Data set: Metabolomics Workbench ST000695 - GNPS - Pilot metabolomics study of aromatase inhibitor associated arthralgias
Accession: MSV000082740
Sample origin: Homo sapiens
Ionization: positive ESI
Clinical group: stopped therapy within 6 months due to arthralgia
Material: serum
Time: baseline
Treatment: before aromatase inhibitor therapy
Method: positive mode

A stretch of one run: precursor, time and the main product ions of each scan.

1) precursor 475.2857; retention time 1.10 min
DOMINANT, over 40%: 119.087 262.115 440.255 | INTERMEDIATE, 10 to 40%: 59.061 111.042 120.089 135.082 136.085 161.129 263.127 264.134 398.204 458.256 | MINOR, up to 10%: 129.058 162.138 178.091 261.109 261.124

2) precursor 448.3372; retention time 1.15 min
DOMINANT, over 40%: 219.171 281.204 285.238 430.345 439.817 | INTERMEDIATE, 10 to 40%: 59.052 307.204 413.295 431.237 431.316

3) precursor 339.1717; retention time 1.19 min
DOMINANT, over 40%: 158.997 227.046 283.113 339.176 | INTERMEDIATE, 10 to 40%: 98.978 129.072 219.013 219.058 | MINOR, up to 10%: 57.072 128.065 146.081 147.123 278.948 321.217

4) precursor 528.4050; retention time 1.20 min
DOMINANT, over 40%: 528.406 | INTERMEDIATE, 10 to 40%: 493.393 511.385 | MINOR, up to 10%: 89.061 133.084 177.109 221.134 263.130 351.258 371.230 457.381 475.365 475.389 493.377 511.356 511.409 518.395 519.876

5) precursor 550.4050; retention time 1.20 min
DOMINANT, over 40%: 550.409 | INTERMEDIATE, 10 to 40%: 119.047 265.108 399.180 541.887 | MINOR, up to 10%: 59.051 87.082 101.094 133.087 145.124 147.099 159.133 173.152 203.161 274.278 533.219 533.238 533.267

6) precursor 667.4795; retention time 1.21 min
DOMINANT, over 40%: 667.483 | INTERMEDIATE, 10 to 40%: 570.457 658.978 | MINOR, up to 10%: 59.051 103.074 133.082 159.138 191.131 195.036 203.166 217.179 274.263 381.248 388.222 473.270

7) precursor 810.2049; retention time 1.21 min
DOMINANT, over 40%: 397.201 616.176 810.209 | MINOR, up to 10%: 207.100 263.127 414.235

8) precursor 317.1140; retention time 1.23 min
DOMINANT, over 40%: 300.264 317.114 | INTERMEDIATE, 10 to 40%: 196.953 246.229 256.965 282.252 | MINOR, up to 10%: 67.063 95.089 123.113 154.940 202.123 213.064 264.240 264.248 274.973 281.255 282.260 299.165

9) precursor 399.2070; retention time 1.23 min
DOMINANT, over 40%: 399.207 | INTERMEDIATE, 10 to 40%: 119.085 135.083 264.132 265.135 299.163 | MINOR, up to 10%: 85.030 108.093 136.084 172.120 199.070 207.102 208.105 209.103 299.180 338.966 340.262 382.307

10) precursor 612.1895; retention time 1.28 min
DOMINANT, over 40%: 595.159 612.191 | INTERMEDIATE, 10 to 40%: 279.115 335.179 539.098 | MINOR, up to 10%: 187.131 215.143 223.051 260.989 271.206 483.039 565.135

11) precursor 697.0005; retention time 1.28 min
DOMINANT, over 40%: 697.005 | MINOR, up to 10%: 89.063 145.121 159.135 191.125

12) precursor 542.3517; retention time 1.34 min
DOMINANT, over 40%: 483.248 | MINOR, up to 10%: 100.112 104.108 133.087 146.981 249.113 337.272 359.257 371.227 525.178 525.400

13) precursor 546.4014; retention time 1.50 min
DOMINANT, over 40%: 184.074 546.399 | INTERMEDIATE, 10 to 40%: 528.343 529.372 | MINOR, up to 10%: 86.098 89.060 104.108 125.000 133.085 165.090 177.112 247.206 291.231 317.180 318.179 403.233 449.385 466.401

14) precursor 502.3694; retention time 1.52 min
DOMINANT, over 40%: 485.348 502.369 | INTERMEDIATE, 10 to 40%: 361.274 484.281 | MINOR, up to 10%: 91.055 119.085 133.086 165.094 177.115 189.165 209.115 291.232 330.283 359.204 443.258 443.282 485.283 485.309

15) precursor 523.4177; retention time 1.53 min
DOMINANT, over 40%: 186.076 523.413 | INTERMEDIATE, 10 to 40%: 59.061 86.100 104.109 184.074 185.082 195.039 505.321 505.399 505.420 | MINOR, up to 10%: 127.005 185.072 187.085 250.994 478.296 481.170 506.375

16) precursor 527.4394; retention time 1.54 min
DOMINANT, over 40%: 527.438 | INTERMEDIATE, 10 to 40%: 59.063 | MINOR, up to 10%: 59.090 113.098 173.079 195.039 219.169 328.202 386.287 416.040 467.154 467.191 468.281 491.314 502.323 509.282 509.392 525.742

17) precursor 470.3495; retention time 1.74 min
DOMINANT, over 40%: 284.179 285.181 453.368 470.349 | INTERMEDIATE, 10 to 40%: 89.061 133.086 134.089 177.111 283.175 362.224 370.736 416.360 434.368 | MINOR, up to 10%: 90.065 135.090 178.115 417.343 452.375

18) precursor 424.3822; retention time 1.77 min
DOMINANT, over 40%: 239.150 407.338 | INTERMEDIATE, 10 to 40%: 89.061 133.086 | MINOR, up to 10%: 151.097 177.112 195.123

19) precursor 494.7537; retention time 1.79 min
DOMINANT, over 40%: 184.071 229.006 435.175 459.345 477.208 | INTERMEDIATE, 10 to 40%: 104.108 440.362 477.395 478.342 | MINOR, up to 10%: 69.074 82.991 183.034

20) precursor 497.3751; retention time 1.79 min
DOMINANT, over 40%: 184.074 479.333 | INTERMEDIATE, 10 to 40%: 104.108 185.076 | MINOR, up to 10%: 86.098 105.111 124.999 258.111 314.277 420.258 495.752

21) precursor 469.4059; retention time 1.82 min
DOMINANT, over 40%: 283.176 284.180 452.366 | INTERMEDIATE, 10 to 40%: 89.061 133.087 134.091 177.114 | MINOR, up to 10%: 90.066 178.114 195.124 196.120 239.152 240.157 266.163 284.066 433.361 467.895

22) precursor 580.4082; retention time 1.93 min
DOMINANT, over 40%: 522.356 | INTERMEDIATE, 10 to 40%: 184.073 580.407 | MINOR, up to 10%: 104.107 504.344

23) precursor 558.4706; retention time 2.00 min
DOMINANT, over 40%: 281.247 299.259 317.269 505.423 523.435 558.466 | INTERMEDIATE, 10 to 40%: 207.174 225.185 243.197 245.225 261.206 263.235 498.241 541.446 | MINOR, up to 10%: 127.113 415.234 487.426 498.282

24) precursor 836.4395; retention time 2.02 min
DOMINANT, over 40%: 372.234 | INTERMEDIATE, 10 to 40%: 532.346 836.444 | MINOR, up to 10%: 410.337 414.785 548.294 555.408 556.178 642.312 816.421 833.702

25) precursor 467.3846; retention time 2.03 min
DOMINANT, over 40%: 467.385 | INTERMEDIATE, 10 to 40%: 59.062 404.362 414.342 432.353 450.369 | MINOR, up to 10%: 123.119 195.037 206.167 235.199 237.152 279.235 280.235 303.211 327.182 403.320 403.365 431.349

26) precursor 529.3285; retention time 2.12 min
DOMINANT, over 40%: 529.329 | INTERMEDIATE, 10 to 40%: 104.109 492.346 | MINOR, up to 10%: 89.064 133.086 135.091 179.115 184.071 327.204 327.284 328.203 329.201 329.215 330.215 433.202 492.293 499.791 512.416

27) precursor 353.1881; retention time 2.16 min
DOMINANT, over 40%: 353.188 | INTERMEDIATE, 10 to 40%: 83.051 | MINOR, up to 10%: 55.057 124.117 147.080 147.115 148.890 159.022 211.051 215.084 232.986 250.993 292.990 293.004 308.304 311.019 318.280 336.298

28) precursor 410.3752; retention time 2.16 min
DOMINANT, over 40%: 59.064 149.023 410.374 | INTERMEDIATE, 10 to 40%: 261.144 393.226 | MINOR, up to 10%: 71.090 113.135 115.076 167.035 195.039 279.155 319.189 357.271 369.200 375.254 392.318 392.368 393.262

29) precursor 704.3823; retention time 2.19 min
DOMINANT, over 40%: 510.356 | INTERMEDIATE, 10 to 40%: 184.073 704.383 | MINOR, up to 10%: 195.038 492.336 492.349 554.250

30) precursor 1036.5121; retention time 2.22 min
DOMINANT, over 40%: 531.274 548.300 | INTERMEDIATE, 10 to 40%: 1036.507 | MINOR, up to 10%: 119.086 397.201 411.181

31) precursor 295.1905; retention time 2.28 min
DOMINANT, over 40%: 295.195 | MINOR, up to 10%: 56.968 71.954 116.970 125.060 133.063 195.026 195.033 195.039 237.081 237.089

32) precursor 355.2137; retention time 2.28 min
DOMINANT, over 40%: 295.194 | INTERMEDIATE, 10 to 40%: 313.207 355.217 | MINOR, up to 10%: 312.206 331.221

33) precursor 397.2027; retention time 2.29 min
DOMINANT, over 40%: 119.085 296.199 315.159 397.201 | INTERMEDIATE, 10 to 40%: 149.023 261.142 263.135 279.208 295.201 313.205 314.208 356.192 356.218 | MINOR, up to 10%: 133.065 135.086 172.992 333.171 380.209

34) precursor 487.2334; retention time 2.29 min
DOMINANT, over 40%: 487.239 | INTERMEDIATE, 10 to 40%: 217.097 235.110 281.069 | MINOR, up to 10%: 135.112 149.033 149.044 151.050 197.013 232.986 315.162 324.922 426.996 427.018 427.038 427.278 446.122 469.234

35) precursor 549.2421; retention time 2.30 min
DOMINANT, over 40%: 532.278 | INTERMEDIATE, 10 to 40%: 119.086 120.089 | MINOR, up to 10%: 133.065 134.068 263.129 264.131 307.119 308.124 355.283 397.201 398.202 412.184 489.223 531.276

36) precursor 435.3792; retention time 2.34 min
DOMINANT, over 40%: 435.376 | INTERMEDIATE, 10 to 40%: 59.063 | MINOR, up to 10%: 136.931 165.033 183.043 195.033 229.003 295.197 375.224 379.101 382.323 393.172 399.324 399.352 400.331 417.331 417.353 418.177

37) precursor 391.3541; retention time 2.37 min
DOMINANT, over 40%: 59.063 391.352 | INTERMEDIATE, 10 to 40%: 149.023 | MINOR, up to 10%: 71.090 117.968 121.032 167.035 191.180 195.037 196.040 197.039 251.209 279.157 283.151 338.322 373.049 373.223 374.300

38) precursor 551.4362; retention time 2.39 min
DOMINANT, over 40%: 295.194 534.289 551.438 | INTERMEDIATE, 10 to 40%: 119.086 120.090 313.204 | MINOR, up to 10%: 133.065 134.066 237.166 238.167 264.128 279.121 280.132 310.139 400.216 413.193 414.202 478.188

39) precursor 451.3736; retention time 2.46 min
DOMINANT, over 40%: 59.062 433.368 434.201 451.378 | INTERMEDIATE, 10 to 40%: 59.068 99.121 100.109 195.037 352.315 391.318 415.364 | MINOR, up to 10%: 149.094 205.126

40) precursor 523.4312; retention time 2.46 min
DOMINANT, over 40%: 59.063 403.217 523.430 | INTERMEDIATE, 10 to 40%: 184.076 463.220 463.249 469.407 487.402 505.435 | MINOR, up to 10%: 104.108 145.104 235.146 321.210 463.305 505.347 505.367 505.400 505.417

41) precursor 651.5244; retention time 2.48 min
DOMINANT, over 40%: 184.072 651.527 | INTERMEDIATE, 10 to 40%: 185.074 633.399 | MINOR, up to 10%: 59.062 59.069 86.095 195.035 219.175 505.329 591.479

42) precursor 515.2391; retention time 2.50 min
DOMINANT, over 40%: 515.244 | INTERMEDIATE, 10 to 40%: 232.983 250.995 | MINOR, up to 10%: 59.062 146.882 321.236 480.427

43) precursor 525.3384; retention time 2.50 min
DOMINANT, over 40%: 184.074 507.364 | INTERMEDIATE, 10 to 40%: 104.108 185.077 | MINOR, up to 10%: 86.098 105.111 124.999 258.111 342.310 448.291 523.697

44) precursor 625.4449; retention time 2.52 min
DOMINANT, over 40%: 625.446 | INTERMEDIATE, 10 to 40%: 343.202 607.378 | MINOR, up to 10%: 195.025 526.368 563.312 617.460 623.442

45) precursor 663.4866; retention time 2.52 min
DOMINANT, over 40%: 321.211 603.465 | INTERMEDIATE, 10 to 40%: 339.221 | MINOR, up to 10%: 321.155 381.236

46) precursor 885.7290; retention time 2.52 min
DOMINANT, over 40%: 603.466 | INTERMEDIATE, 10 to 40%: 321.211 339.217 | MINOR, up to 10%: 524.376

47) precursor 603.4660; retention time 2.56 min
DOMINANT, over 40%: 321.211 603.465 | INTERMEDIATE, 10 to 40%: 339.221

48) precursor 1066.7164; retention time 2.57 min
DOMINANT, over 40%: 1066.714 | INTERMEDIATE, 10 to 40%: 546.340 | MINOR, up to 10%: 524.368 524.389 525.367 546.367 547.361 564.329 784.032 842.562 1006.696 1043.647

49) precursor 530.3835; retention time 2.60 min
DOMINANT, over 40%: 471.304 530.380 | MINOR, up to 10%: 104.108 161.023 279.955 281.250 336.215 341.309 347.316 427.284 453.298 459.361 471.816 485.236 489.323 495.287 495.370 513.261

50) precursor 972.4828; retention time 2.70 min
DOMINANT, over 40%: 637.306 | INTERMEDIATE, 10 to 40%: 581.244 654.333 972.484

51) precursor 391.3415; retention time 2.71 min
DOMINANT, over 40%: 149.023 195.123 391.338 | INTERMEDIATE, 10 to 40%: 89.059 133.082 151.095 167.032 177.109 373.314 | MINOR, up to 10%: 67.054 279.161 373.275

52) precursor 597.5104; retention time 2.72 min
DOMINANT, over 40%: 561.488 562.490 | INTERMEDIATE, 10 to 40%: 263.239 281.245 299.257 418.376 449.371 579.481 579.506 580.490 597.505 | MINOR, up to 10%: 195.039 393.083 403.365 404.355 419.352 431.387 544.470

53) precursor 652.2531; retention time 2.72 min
DOMINANT, over 40%: 635.289 | INTERMEDIATE, 10 to 40%: 337.018 393.085 525.170 525.192 581.251 | MINOR, up to 10%: 429.223 469.104 469.130 581.225 635.386 637.315

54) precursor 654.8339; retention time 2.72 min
DOMINANT, over 40%: 581.242 637.303 | INTERMEDIATE, 10 to 40%: 525.180 582.248 638.310 | MINOR, up to 10%: 337.024 393.086 469.118 526.184

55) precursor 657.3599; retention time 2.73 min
DOMINANT, over 40%: 640.314 | INTERMEDIATE, 10 to 40%: 583.247 584.251 637.302 | MINOR, up to 10%: 525.177 527.191 528.188 581.242 582.243 638.308 639.309

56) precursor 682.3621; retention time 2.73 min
DOMINANT, over 40%: 682.363 | INTERMEDIATE, 10 to 40%: 581.241 637.302 | MINOR, up to 10%: 393.085 525.181 680.182

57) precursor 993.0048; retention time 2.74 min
DOMINANT, over 40%: 637.305 695.354 | INTERMEDIATE, 10 to 40%: 581.245 654.329 992.999 | MINOR, up to 10%: 59.063 638.282 654.307 654.359

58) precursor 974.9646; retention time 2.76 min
DOMINANT, over 40%: 637.304 659.286 974.963 | INTERMEDIATE, 10 to 40%: 581.244 638.309 639.313 640.312 654.331 | MINOR, up to 10%: 525.179 582.243 583.248 641.316 655.335 656.338 657.340 966.447

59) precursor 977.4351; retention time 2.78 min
DOMINANT, over 40%: 659.287 977.439 | INTERMEDIATE, 10 to 40%: 695.360 696.363 | MINOR, up to 10%: 583.253 637.304 638.314 639.310 654.323 660.294 661.292 662.294

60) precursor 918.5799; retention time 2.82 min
DOMINANT, over 40%: 637.305 918.575 | INTERMEDIATE, 10 to 40%: 581.242 | MINOR, up to 10%: 282.279 525.178

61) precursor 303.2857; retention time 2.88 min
DOMINANT, over 40%: 107.071 | INTERMEDIATE, 10 to 40%: 89.062 138.969 181.011 183.037 195.102 285.187 | MINOR, up to 10%: 59.064 98.977

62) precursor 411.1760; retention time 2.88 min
DOMINANT, over 40%: 133.065 217.020 411.178 | INTERMEDIATE, 10 to 40%: 59.066 149.024 150.027 195.036 394.223 | MINOR, up to 10%: 119.086 168.033 215.112 243.105 272.889 393.323

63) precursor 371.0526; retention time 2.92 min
DOMINANT, over 40%: 59.063 195.037 | INTERMEDIATE, 10 to 40%: 116.968 268.260 311.015 329.009 353.063 353.336 | MINOR, up to 10%: 134.979 163.073 184.857 232.987 251.003 268.969 269.005 293.008 353.035 355.073

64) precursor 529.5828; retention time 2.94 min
DOMINANT, over 40%: 133.063 195.035 250.192 383.330 395.375 409.263 512.352 512.392 | INTERMEDIATE, 10 to 40%: 203.150 335.221

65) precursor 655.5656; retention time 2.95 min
DOMINANT, over 40%: 638.309 | INTERMEDIATE, 10 to 40%: 582.246 | MINOR, up to 10%: 525.181 526.184 581.241 655.563

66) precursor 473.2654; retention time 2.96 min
DOMINANT, over 40%: 473.267 | INTERMEDIATE, 10 to 40%: 59.062 | MINOR, up to 10%: 59.092 116.965 145.104 195.035 237.075 279.093 324.327 471.725

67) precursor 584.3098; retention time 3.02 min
DOMINANT, over 40%: 539.255 584.311 | INTERMEDIATE, 10 to 40%: 159.081 483.192 | MINOR, up to 10%: 107.051 175.014 219.177 231.079 253.119 286.132 299.128 371.221 549.445 567.452

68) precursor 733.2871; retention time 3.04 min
DOMINANT, over 40%: 195.037 | INTERMEDIATE, 10 to 40%: 553.246 635.451 | MINOR, up to 10%: 116.968 184.068 184.080 613.227 635.397 673.113 673.402

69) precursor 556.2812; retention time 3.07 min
DOMINANT, over 40%: 539.255 | INTERMEDIATE, 10 to 40%: 159.081 373.101 483.194 | MINOR, up to 10%: 107.050 175.016 223.065 225.062 231.078 253.123 268.998 283.049 355.069 356.073 357.068 371.103 372.102

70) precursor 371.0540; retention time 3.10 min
DOMINANT, over 40%: 116.968 371.059 | INTERMEDIATE, 10 to 40%: 59.062 134.975 195.031 195.040 267.002 268.255 268.953 353.042 355.072 | MINOR, up to 10%: 73.048 184.853 266.983 293.001 310.999

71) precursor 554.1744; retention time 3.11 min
DOMINANT, over 40%: 355.070 371.101 | INTERMEDIATE, 10 to 40%: 223.062 266.999 281.052 420.186 554.174 | MINOR, up to 10%: 73.049 207.030 225.042 285.013 297.084 299.059 339.042 419.180 445.118 519.139 537.150

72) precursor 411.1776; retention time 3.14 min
DOMINANT, over 40%: 133.065 217.021 411.176 | INTERMEDIATE, 10 to 40%: 149.031 168.034 195.039 261.149 280.163 394.223 | MINOR, up to 10%: 59.062 105.072 115.086 167.039 394.270

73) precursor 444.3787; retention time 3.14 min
DOMINANT, over 40%: 59.063 444.385 | MINOR, up to 10%: 59.088 293.231 381.369 391.255 427.287

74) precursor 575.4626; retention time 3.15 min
DOMINANT, over 40%: 433.153 557.451 | INTERMEDIATE, 10 to 40%: 59.064 377.090 381.280 539.435 | MINOR, up to 10%: 161.130 403.360
